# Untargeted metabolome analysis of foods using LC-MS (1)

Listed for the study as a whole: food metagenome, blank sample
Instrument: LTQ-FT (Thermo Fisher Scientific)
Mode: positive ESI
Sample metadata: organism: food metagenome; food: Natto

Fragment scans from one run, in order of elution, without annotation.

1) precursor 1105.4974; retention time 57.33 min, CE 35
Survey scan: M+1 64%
| m/z (Th) | Abundance |
| --- | --- |
| 956.336 | 100 |
| 974.355 | 80 |
| 1087.549 | 65 |
| 902.573 | 57 |
| 1061.613 | 38 |
| 930.520 | 32 |
| 928.390 | 28 |
| 911.466 | 24 |
| 946.318 | 23 |
| 929.428 | 22 |
| 836.619 | 22 |
| 1055.611 | 21 |
| 1060.451 | 20 |
| 1043.391 | 20 |
| 1077.688 | 19 |
| 773.467 | 18 |
| 801.073 | 18 |
| 924.877 | 18 |
| 794.167 | 16 |
| 495.011 | 15 |
| 1020.279 | 15 |
| 907.680 | 14 |
| 958.320 | 14 |
| 687.321 | 13 |
| 879.155 | 13 |
| 1059.381 | 13 |
| 827.931 | 13 |
| 1032.367 | 13 |

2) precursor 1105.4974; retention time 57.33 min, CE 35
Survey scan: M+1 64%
| m/z (Th) | Abundance |
| --- | --- |
| 974.344 | 100 |
| 1088.396 | 87 |
| 931.425 | 83 |
| 930.195 | 67 |
| 957.429 | 58 |
| 975.397 | 56 |
| 956.305 | 51 |
| 1087.426 | 41 |
| 902.407 | 38 |
| 946.594 | 30 |
| 947.577 | 23 |
| 903.418 | 20 |
| 939.646 | 19 |
| 990.975 | 16 |
| 928.523 | 15 |
| 991.817 | 12 |
| 913.473 | 12 |
| 816.478 | 10 |
| 905.159 | 8 |
| 912.505 | 8 |
| 1089.306 | 8 |
| 1060.323 | 7 |
| 953.362 | 7 |
| 1093.622 | 7 |
| 993.586 | 6 |
| 1040.731 | 6 |
| 556.108 | 6 |
| 973.579 | 5 |

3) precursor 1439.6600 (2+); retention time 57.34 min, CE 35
| m/z (Th) | Abundance |
| --- | --- |
| 1956.685 | 100 |
| 1949.675 | 78 |
| 1894.680 | 33 |
| 1939.069 | 33 |
| 1983.473 | 19 |
| 1973.025 | 15 |
| 1998.190 | 11 |
| 1980.911 | 10 |
| 1911.462 | 8 |
| 1987.702 | 7 |
| 1963.857 | 7 |
| 1991.354 | 7 |
| 1962.078 | 7 |
| 1935.726 | 6 |
| 1982.773 | 6 |
| 1978.356 | 5 |
| 1863.812 | 4 |
| 1953.763 | 4 |
| 1872.154 | 3 |
| 1969.041 | 3 |
| 1946.801 | 3 |
| 1955.873 | 3 |
| 1995.978 | 2 |
| 1950.747 | 2 |
| 1807.175 | 2 |
| 1913.298 | 2 |
| 1880.146 | 2 |

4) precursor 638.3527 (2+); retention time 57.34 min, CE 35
| m/z (Th) | Abundance |
| --- | --- |
| 712.440 | 100 |
| 1031.458 | 95 |
| 845.445 | 81 |
| 564.321 | 61 |
| 572.808 | 51 |
| 546.299 | 28 |
| 431.200 | 26 |
| 1144.515 | 17 |
| 859.600 | 14 |
| 620.219 | 10 |
| 245.011 | 8 |
| 563.719 | 8 |
| 827.372 | 6 |
| 299.915 | 5 |
| 732.299 | 5 |
| 661.377 | 5 |
| 544.416 | 5 |
| 417.238 | 4 |
| 629.231 | 3 |
| 1013.571 | 3 |
| 473.564 | 3 |
| 515.366 | 3 |
| 723.609 | 3 |
| 809.730 | 3 |
| 536.264 | 3 |
| 709.881 | 3 |
| 516.428 | 2 |
| 810.804 | 2 |

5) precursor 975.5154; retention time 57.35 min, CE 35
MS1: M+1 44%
| m/z (Th) | Abundance |
| --- | --- |
| 615.242 | 100 |
| 931.044 | 65 |
| 457.477 | 61 |
| 862.231 | 47 |
| 632.952 | 43 |
| 439.441 | 35 |
| 946.647 | 31 |
| 844.286 | 31 |
| 947.642 | 29 |
| 929.368 | 28 |
| 931.760 | 26 |
| 956.809 | 24 |
| 957.554 | 22 |
| 859.491 | 20 |
| 867.427 | 16 |
| 597.531 | 14 |
| 909.527 | 13 |
| 688.273 | 13 |
| 730.360 | 13 |
| 961.177 | 13 |
| 687.298 | 12 |
| 936.474 | 12 |
| 403.208 | 11 |
| 809.698 | 10 |
| 789.292 | 10 |
| 875.726 | 9 |
| 633.613 | 9 |
| 939.087 | 9 |

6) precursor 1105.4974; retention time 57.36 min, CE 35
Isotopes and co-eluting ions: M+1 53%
| m/z (Th) | Abundance |
| --- | --- |
| 930.367 | 100 |
| 1087.443 | 70 |
| 974.249 | 59 |
| 956.388 | 56 |
| 902.349 | 19 |
| 928.601 | 10 |
| 946.314 | 7 |
| 816.484 | 5 |
| 649.312 | 4 |
| 1053.667 | 4 |
| 470.685 | 4 |
| 900.253 | 4 |
| 873.087 | 4 |
| 972.741 | 4 |
| 939.375 | 3 |
| 1061.514 | 3 |
| 636.696 | 3 |
| 931.031 | 3 |
| 717.383 | 3 |
| 989.502 | 3 |
| 884.135 | 3 |
| 1030.630 | 3 |
| 937.524 | 3 |
| 1088.542 | 3 |
| 1004.720 | 2 |
| 1059.928 | 2 |
| 860.374 | 2 |
| 1006.818 | 2 |

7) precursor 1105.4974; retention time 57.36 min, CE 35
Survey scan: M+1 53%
| m/z (Th) | Abundance |
| --- | --- |
| 930.173 | 100 |
| 974.248 | 73 |
| 1087.361 | 53 |
| 1088.410 | 49 |
| 931.365 | 49 |
| 956.368 | 45 |
| 975.338 | 40 |
| 957.471 | 32 |
| 946.481 | 23 |
| 902.302 | 16 |
| 903.441 | 15 |
| 1043.472 | 7 |
| 911.265 | 7 |
| 947.463 | 6 |
| 885.418 | 6 |
| 776.896 | 5 |
| 1089.374 | 5 |
| 816.381 | 5 |
| 912.393 | 4 |
| 667.422 | 4 |
| 987.184 | 4 |
| 1071.049 | 4 |
| 928.331 | 4 |
| 760.270 | 4 |
| 687.251 | 4 |
| 688.340 | 4 |
| 772.446 | 3 |
| 788.462 | 3 |

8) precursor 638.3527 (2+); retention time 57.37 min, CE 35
| m/z (Th) | Abundance |
| --- | --- |
| 712.508 | 100 |
| 1031.427 | 76 |
| 845.511 | 62 |
| 564.179 | 57 |
| 572.741 | 47 |
| 431.164 | 26 |
| 546.269 | 23 |
| 1144.543 | 11 |
| 827.367 | 10 |
| 859.634 | 9 |
| 732.430 | 8 |
| 1013.448 | 7 |
| 300.228 | 6 |
| 245.189 | 6 |
| 417.124 | 5 |
| 516.234 | 5 |
| 544.305 | 4 |
| 626.514 | 3 |
| 605.348 | 3 |
| 790.233 | 2 |
| 620.332 | 2 |
| 573.675 | 2 |
| 536.320 | 2 |
| 539.347 | 2 |
| 556.263 | 2 |

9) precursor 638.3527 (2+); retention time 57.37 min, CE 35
| m/z (Th) | Abundance |
| --- | --- |
| 712.431 | 100 |
| 1031.495 | 75 |
| 564.236 | 69 |
| 572.867 | 66 |
| 845.374 | 52 |
| 546.236 | 28 |
| 713.441 | 26 |
| 431.169 | 24 |
| 1032.489 | 19 |
| 846.502 | 14 |
| 859.570 | 13 |
| 1144.526 | 12 |
| 732.348 | 11 |
| 565.248 | 11 |
| 245.090 | 10 |
| 827.420 | 8 |
| 1013.503 | 8 |
| 300.056 | 8 |
| 547.152 | 5 |
| 544.232 | 5 |
| 417.234 | 5 |
| 1145.435 | 5 |
| 739.515 | 5 |
| 620.622 | 4 |
| 661.262 | 3 |
| 615.501 | 3 |
| 516.002 | 3 |
| 733.467 | 3 |

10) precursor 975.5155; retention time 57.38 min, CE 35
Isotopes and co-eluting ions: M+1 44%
| m/z (Th) | Abundance |
| --- | --- |
| 843.876 | 100 |
| 957.518 | 94 |
| 731.465 | 57 |
| 839.002 | 53 |
| 933.302 | 44 |
| 816.449 | 34 |
| 483.284 | 33 |
| 573.228 | 27 |
| 752.476 | 27 |
| 697.768 | 26 |
| 966.671 | 26 |
| 926.682 | 24 |
| 654.350 | 24 |
| 902.617 | 23 |
| 928.313 | 21 |
| 712.255 | 21 |
| 434.356 | 20 |
| 696.366 | 20 |
| 631.639 | 20 |
| 714.617 | 19 |
| 917.871 | 19 |
| 634.571 | 18 |
| 809.469 | 18 |
| 653.540 | 17 |
| 517.292 | 17 |
| 713.284 | 17 |
| 730.659 | 15 |
| 862.857 | 14 |

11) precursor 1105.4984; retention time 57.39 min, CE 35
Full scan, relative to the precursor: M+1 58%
| m/z (Th) | Abundance |
| --- | --- |
| 974.240 | 100 |
| 1087.389 | 71 |
| 1088.486 | 68 |
| 930.466 | 68 |
| 956.354 | 52 |
| 931.470 | 46 |
| 957.418 | 39 |
| 902.401 | 39 |
| 929.739 | 38 |
| 975.246 | 37 |
| 903.350 | 29 |
| 946.508 | 18 |
| 928.294 | 17 |
| 947.498 | 13 |
| 940.481 | 11 |
| 912.260 | 7 |
| 1070.706 | 5 |
| 789.233 | 5 |
| 938.939 | 5 |
| 505.366 | 5 |
| 992.056 | 4 |
| 1042.463 | 4 |
| 990.625 | 4 |
| 958.355 | 4 |
| 926.377 | 4 |
| 1052.256 | 3 |
| 1023.578 | 3 |
| 1043.203 | 3 |

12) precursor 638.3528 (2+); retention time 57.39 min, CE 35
| m/z (Th) | Abundance |
| --- | --- |
| 712.416 | 100 |
| 1031.561 | 77 |
| 564.275 | 66 |
| 845.509 | 61 |
| 572.757 | 39 |
| 431.238 | 26 |
| 546.185 | 21 |
| 827.430 | 11 |
| 1144.629 | 10 |
| 300.140 | 10 |
| 859.661 | 10 |
| 732.482 | 8 |
| 544.395 | 7 |
| 620.431 | 6 |
| 245.199 | 4 |
| 1013.481 | 4 |
| 417.333 | 4 |
| 629.189 | 4 |
| 694.444 | 3 |
| 516.048 | 3 |
| 1143.978 | 3 |
| 528.237 | 3 |
| 594.422 | 3 |
| 614.689 | 2 |
| 615.596 | 2 |

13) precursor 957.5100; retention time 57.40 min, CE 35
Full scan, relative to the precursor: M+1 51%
| m/z (Th) | Abundance |
| --- | --- |
| 713.242 | 100 |
| 826.447 | 94 |
| 792.383 | 70 |
| 870.993 | 56 |
| 929.425 | 44 |
| 825.597 | 41 |
| 808.179 | 38 |
| 475.162 | 34 |
| 639.208 | 30 |
| 874.433 | 29 |
| 810.075 | 29 |
| 835.130 | 29 |
| 914.667 | 28 |
| 863.696 | 25 |
| 852.745 | 25 |
| 709.472 | 24 |
| 871.788 | 24 |
| 807.431 | 23 |
| 806.485 | 23 |
| 695.109 | 21 |
| 913.600 | 19 |
| 760.270 | 19 |
| 684.413 | 19 |
| 878.565 | 19 |
| 798.343 | 17 |
| 875.375 | 16 |
| 882.534 | 16 |
| 678.796 | 15 |

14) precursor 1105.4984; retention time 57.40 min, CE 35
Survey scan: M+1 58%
| m/z (Th) | Abundance |
| --- | --- |
| 957.409 | 100 |
| 975.336 | 86 |
| 1088.479 | 80 |
| 1089.453 | 67 |
| 976.349 | 59 |
| 931.423 | 47 |
| 948.410 | 46 |
| 991.657 | 46 |
| 1078.779 | 44 |
| 1072.457 | 38 |
| 1050.222 | 37 |
| 947.408 | 36 |
| 992.673 | 34 |
| 751.334 | 34 |
| 993.599 | 33 |
| 930.614 | 32 |
| 652.426 | 32 |
| 875.740 | 32 |
| 1090.375 | 31 |
| 653.604 | 30 |
| 1063.899 | 29 |
| 903.339 | 28 |
| 878.393 | 28 |
| 904.411 | 25 |
| 788.532 | 24 |
| 687.417 | 24 |
| 810.697 | 24 |
| 523.408 | 23 |

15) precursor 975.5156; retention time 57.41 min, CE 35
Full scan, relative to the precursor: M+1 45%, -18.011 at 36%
| m/z (Th) | Abundance |
| --- | --- |
| 844.618 | 100 |
| 615.422 | 86 |
| 958.547 | 59 |
| 730.116 | 53 |
| 804.398 | 43 |
| 926.673 | 42 |
| 586.482 | 40 |
| 421.389 | 40 |
| 877.569 | 37 |
| 457.437 | 36 |
| 816.515 | 35 |
| 962.295 | 33 |
| 597.347 | 32 |
| 602.207 | 31 |
| 747.778 | 31 |
| 732.425 | 30 |
| 908.894 | 28 |
| 875.555 | 28 |
| 964.013 | 27 |
| 813.308 | 26 |
| 583.419 | 26 |
| 650.418 | 25 |
| 952.135 | 25 |
| 759.035 | 24 |
| 912.278 | 23 |
| 778.644 | 22 |
| 713.170 | 22 |
| 503.672 | 22 |

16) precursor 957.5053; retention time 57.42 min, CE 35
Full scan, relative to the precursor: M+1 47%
| m/z (Th) | Abundance |
| --- | --- |
| 939.874 | 100 |
| 827.490 | 76 |
| 808.585 | 64 |
| 925.475 | 60 |
| 826.548 | 58 |
| 871.066 | 43 |
| 901.354 | 41 |
| 929.332 | 35 |
| 696.358 | 31 |
| 586.321 | 29 |
| 905.958 | 27 |
| 644.713 | 26 |
| 641.546 | 26 |
| 913.948 | 26 |
| 552.146 | 24 |
| 842.489 | 23 |
| 772.189 | 21 |
| 593.320 | 20 |
| 944.302 | 19 |
| 899.590 | 19 |
| 892.167 | 19 |
| 596.448 | 18 |
| 811.564 | 18 |
| 841.729 | 18 |
| 941.734 | 17 |
| 652.734 | 17 |
| 915.182 | 16 |
| 396.435 | 15 |

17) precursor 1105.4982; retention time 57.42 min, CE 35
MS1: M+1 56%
| m/z (Th) | Abundance |
| --- | --- |
| 1089.481 | 100 |
| 931.321 | 78 |
| 976.395 | 69 |
| 975.270 | 63 |
| 932.511 | 57 |
| 1088.436 | 57 |
| 957.439 | 43 |
| 958.357 | 37 |
| 904.495 | 23 |
| 903.290 | 18 |
| 974.485 | 16 |
| 988.705 | 14 |
| 948.654 | 13 |
| 929.357 | 13 |
| 1030.975 | 12 |
| 1041.725 | 11 |
| 891.993 | 10 |
| 946.464 | 8 |
| 992.384 | 8 |
| 987.203 | 8 |
| 914.445 | 7 |
| 831.508 | 7 |
| 878.500 | 7 |
| 916.477 | 7 |
| 991.473 | 7 |
| 659.629 | 6 |
| 1026.438 | 6 |
| 905.196 | 6 |

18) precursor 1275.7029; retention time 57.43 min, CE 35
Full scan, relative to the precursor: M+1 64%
| m/z (Th) | Abundance |
| --- | --- |
| 1031.557 | 100 |
| 1144.589 | 91 |
| 1013.532 | 47 |
| 1126.412 | 46 |
| 712.512 | 28 |
| 827.468 | 26 |
| 995.522 | 26 |
| 1108.429 | 23 |
| 1257.566 | 14 |
| 845.495 | 14 |
| 859.529 | 10 |
| 912.258 | 9 |
| 726.107 | 8 |
| 1025.805 | 8 |
| 1239.587 | 8 |
| 698.390 | 6 |
| 961.577 | 6 |
| 1087.664 | 6 |
| 848.204 | 6 |
| 894.184 | 6 |
| 809.312 | 6 |
| 811.268 | 6 |
| 1025.037 | 6 |
| 1080.723 | 5 |
| 1003.733 | 5 |
| 581.487 | 5 |
| 882.578 | 5 |
| 440.366 | 4 |

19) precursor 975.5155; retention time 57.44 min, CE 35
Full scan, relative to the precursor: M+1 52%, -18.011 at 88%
| m/z (Th) | Abundance |
| --- | --- |
| 958.466 | 100 |
| 826.768 | 100 |
| 920.943 | 96 |
| 844.648 | 89 |
| 623.309 | 63 |
| 439.245 | 56 |
| 641.677 | 45 |
| 615.415 | 43 |
| 827.512 | 32 |
| 716.369 | 31 |
| 664.511 | 30 |
| 845.389 | 26 |
| 457.072 | 24 |
| 816.844 | 23 |
| 843.646 | 20 |
| 907.951 | 19 |
| 663.297 | 19 |
| 714.515 | 18 |
| 936.027 | 17 |
| 616.629 | 16 |
| 579.300 | 16 |
| 732.790 | 15 |
| 730.473 | 14 |
| 580.793 | 13 |
| 587.376 | 12 |
| 712.562 | 12 |
| 321.035 | 12 |
| 830.664 | 11 |

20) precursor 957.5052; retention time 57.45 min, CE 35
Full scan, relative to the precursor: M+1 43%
| m/z (Th) | Abundance |
| --- | --- |
| 932.608 | 100 |
| 772.483 | 95 |
| 914.750 | 91 |
| 827.563 | 85 |
| 939.486 | 66 |
| 826.614 | 64 |
| 883.709 | 64 |
| 793.587 | 63 |
| 808.389 | 63 |
| 890.277 | 60 |
| 770.047 | 58 |
| 698.161 | 52 |
| 630.591 | 47 |
| 879.731 | 47 |
| 786.866 | 45 |
| 858.474 | 39 |
| 754.554 | 39 |
| 930.612 | 37 |
| 765.630 | 34 |
| 790.010 | 34 |
| 844.628 | 33 |
| 695.095 | 33 |
| 581.634 | 32 |
| 625.707 | 32 |
| 639.010 | 31 |
| 940.638 | 31 |
| 794.276 | 30 |
| 690.462 | 29 |

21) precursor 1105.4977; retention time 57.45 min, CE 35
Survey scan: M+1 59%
| m/z (Th) | Abundance |
| --- | --- |
| 975.271 | 100 |
| 931.353 | 79 |
| 1088.368 | 73 |
| 957.247 | 62 |
| 1089.436 | 37 |
| 930.364 | 26 |
| 903.392 | 26 |
| 976.255 | 17 |
| 958.458 | 15 |
| 947.484 | 11 |
| 929.289 | 11 |
| 902.513 | 11 |
| 974.497 | 8 |
| 932.585 | 8 |
| 904.372 | 4 |
| 885.866 | 4 |
| 988.877 | 3 |
| 1043.008 | 3 |
| 959.509 | 3 |
| 946.352 | 3 |
| 1055.085 | 3 |
| 1085.594 | 3 |
| 795.083 | 3 |
| 862.348 | 3 |
| 1044.605 | 3 |
| 811.526 | 2 |
| 605.873 | 2 |
| 672.075 | 2 |

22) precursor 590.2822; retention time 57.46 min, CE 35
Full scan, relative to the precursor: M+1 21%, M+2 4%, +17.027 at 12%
| m/z (Th) | Abundance |
| --- | --- |
| 572.273 | 100 |
| 562.418 | 34 |
| 544.218 | 34 |
| 459.208 | 26 |
| 475.265 | 24 |
| 362.269 | 24 |
| 262.982 | 12 |
| 477.136 | 12 |
| 317.146 | 11 |
| 328.229 | 11 |
| 526.990 | 8 |
| 473.054 | 7 |
| 431.284 | 7 |
| 344.119 | 7 |
| 545.283 | 7 |
| 319.291 | 6 |
| 440.251 | 6 |
| 235.068 | 5 |
| 457.224 | 5 |
| 447.336 | 4 |
| 554.390 | 4 |
| 316.386 | 4 |
| 361.656 | 4 |
| 429.119 | 3 |
| 422.336 | 3 |
| 334.162 | 3 |
| 397.264 | 3 |
| 491.308 | 3 |

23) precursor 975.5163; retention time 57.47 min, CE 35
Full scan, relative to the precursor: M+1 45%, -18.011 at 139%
| m/z (Th) | Abundance |
| --- | --- |
| 844.550 | 100 |
| 944.232 | 27 |
| 615.112 | 23 |
| 730.727 | 22 |
| 712.058 | 21 |
| 957.185 | 21 |
| 712.886 | 18 |
| 731.495 | 17 |
| 713.900 | 16 |
| 845.565 | 14 |
| 843.640 | 12 |
| 813.285 | 10 |
| 732.569 | 9 |
| 475.271 | 9 |
| 468.327 | 9 |
| 885.562 | 9 |
| 816.344 | 9 |
| 572.984 | 8 |
| 517.224 | 8 |
| 892.977 | 8 |
| 767.446 | 7 |
| 794.721 | 7 |
| 579.865 | 7 |
| 618.486 | 7 |
| 449.314 | 7 |
| 958.337 | 7 |
| 457.514 | 7 |
| 737.127 | 7 |

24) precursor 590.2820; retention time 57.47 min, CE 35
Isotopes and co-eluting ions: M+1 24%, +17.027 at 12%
| m/z (Th) | Abundance |
| --- | --- |
| 572.188 | 100 |
| 544.216 | 42 |
| 562.354 | 35 |
| 459.206 | 33 |
| 362.119 | 31 |
| 475.237 | 24 |
| 328.314 | 15 |
| 262.954 | 12 |
| 477.240 | 11 |
| 317.134 | 9 |
| 473.335 | 8 |
| 344.085 | 7 |
| 431.129 | 7 |
| 440.335 | 6 |
| 458.489 | 6 |
| 545.371 | 6 |
| 554.192 | 5 |
| 316.082 | 5 |
| 235.185 | 4 |
| 527.096 | 4 |
| 457.185 | 4 |
| 319.345 | 4 |
| 446.334 | 4 |
| 501.247 | 4 |
| 445.388 | 3 |
| 318.287 | 3 |
| 447.327 | 3 |
| 378.198 | 3 |

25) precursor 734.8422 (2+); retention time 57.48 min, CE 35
| m/z (Th) | Abundance |
| --- | --- |
| 1206.500 | 100 |
| 840.413 | 51 |
| 955.346 | 40 |
| 629.318 | 35 |
| 514.257 | 17 |
| 873.392 | 13 |
| 603.429 | 13 |
| 1002.602 | 12 |
| 652.000 | 10 |
| 263.124 | 10 |
| 1188.438 | 7 |
| 975.136 | 4 |
| 885.972 | 4 |
| 486.239 | 4 |
| 725.673 | 4 |
| 915.723 | 4 |
| 467.251 | 4 |
| 841.034 | 4 |
| 774.023 | 3 |
| 601.711 | 3 |
| 596.353 | 3 |
| 690.654 | 3 |
| 985.270 | 3 |
| 674.233 | 3 |
| 508.325 | 2 |
| 696.242 | 2 |
| 1147.809 | 2 |
| 576.030 | 2 |

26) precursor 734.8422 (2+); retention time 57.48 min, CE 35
| m/z (Th) | Abundance |
| --- | --- |
| 1206.479 | 100 |
| 840.411 | 75 |
| 955.267 | 65 |
| 629.280 | 52 |
| 1207.531 | 32 |
| 514.188 | 26 |
| 841.319 | 21 |
| 1002.506 | 20 |
| 603.595 | 16 |
| 263.152 | 15 |
| 956.177 | 15 |
| 630.355 | 10 |
| 1003.534 | 8 |
| 873.437 | 7 |
| 1188.647 | 6 |
| 771.596 | 4 |
| 611.339 | 4 |
| 717.437 | 4 |
| 515.460 | 4 |
| 1019.418 | 4 |
| 1059.526 | 4 |
| 596.153 | 4 |
| 704.060 | 4 |
| 842.297 | 3 |
| 486.445 | 3 |
| 643.594 | 3 |
| 1091.211 | 3 |
| 1015.415 | 3 |

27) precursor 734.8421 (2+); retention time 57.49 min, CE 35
| m/z (Th) | Abundance |
| --- | --- |
| 1206.465 | 100 |
| 840.490 | 85 |
| 629.471 | 43 |
| 955.380 | 24 |
| 514.321 | 15 |
| 263.138 | 13 |
| 716.339 | 8 |
| 1141.616 | 8 |
| 628.860 | 8 |
| 1002.312 | 6 |
| 1060.277 | 5 |
| 603.324 | 5 |
| 1103.618 | 5 |
| 1038.611 | 4 |
| 1059.450 | 4 |
| 883.662 | 4 |
| 596.403 | 4 |
| 676.920 | 4 |
| 691.198 | 4 |
| 722.187 | 4 |
| 1188.461 | 3 |
| 987.437 | 3 |
| 873.467 | 3 |
| 841.467 | 3 |
| 467.133 | 3 |
| 844.930 | 3 |
| 440.222 | 3 |
| 815.606 | 3 |

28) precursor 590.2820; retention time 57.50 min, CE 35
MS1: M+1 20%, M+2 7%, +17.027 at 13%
| m/z (Th) | Abundance |
| --- | --- |
| 572.164 | 100 |
| 544.229 | 36 |
| 562.336 | 34 |
| 459.193 | 32 |
| 362.219 | 23 |
| 475.255 | 21 |
| 328.174 | 15 |
| 317.055 | 13 |
| 263.057 | 12 |
| 477.111 | 10 |
| 235.148 | 7 |
| 458.458 | 7 |
| 440.100 | 7 |
| 527.255 | 7 |
| 473.164 | 7 |
| 545.209 | 6 |
| 431.220 | 6 |
| 316.210 | 5 |
| 457.167 | 5 |
| 344.145 | 5 |
| 554.319 | 5 |
| 447.373 | 4 |
| 318.223 | 3 |
| 429.050 | 3 |
| 425.302 | 3 |
| 271.196 | 3 |
| 319.288 | 3 |
| 493.387 | 3 |

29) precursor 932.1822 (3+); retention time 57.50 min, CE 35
| m/z (Th) | Abundance |
| --- | --- |
| 1967.645 | 100 |
| 1931.112 | 40 |
| 1987.635 | 36 |
| 1984.712 | 27 |
| 1998.455 | 14 |
| 1997.743 | 12 |
| 1961.154 | 12 |
| 1973.246 | 9 |
| 1867.847 | 9 |
| 1869.320 | 8 |
| 1859.114 | 7 |
| 1923.708 | 7 |
| 1958.559 | 6 |
| 1927.917 | 6 |
| 1941.934 | 5 |
| 1989.876 | 5 |
| 1976.210 | 5 |
| 1974.634 | 3 |
| 1980.488 | 3 |
| 1880.776 | 3 |
| 1897.411 | 3 |
| 1909.003 | 2 |
| 1865.870 | 2 |
| 1950.665 | 2 |
| 1908.266 | 2 |
| 1964.732 | 2 |
| 1996.700 | 2 |

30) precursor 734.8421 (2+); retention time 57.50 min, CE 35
| m/z (Th) | Abundance |
| --- | --- |
| 1206.472 | 100 |
| 629.365 | 82 |
| 840.524 | 79 |
| 1207.554 | 48 |
| 841.511 | 43 |
| 955.446 | 30 |
| 263.066 | 22 |
| 514.211 | 19 |
| 1002.530 | 13 |
| 630.397 | 10 |
| 1142.600 | 9 |
| 873.469 | 8 |
| 956.516 | 7 |
| 1003.393 | 7 |
| 1007.961 | 6 |
| 604.150 | 6 |
| 1189.531 | 5 |
| 602.963 | 5 |
| 837.633 | 5 |
| 515.119 | 4 |
| 1019.432 | 4 |
| 389.222 | 4 |
| 467.182 | 4 |
| 598.546 | 3 |
| 852.154 | 3 |
| 1141.755 | 3 |
| 1059.823 | 3 |
| 497.396 | 3 |
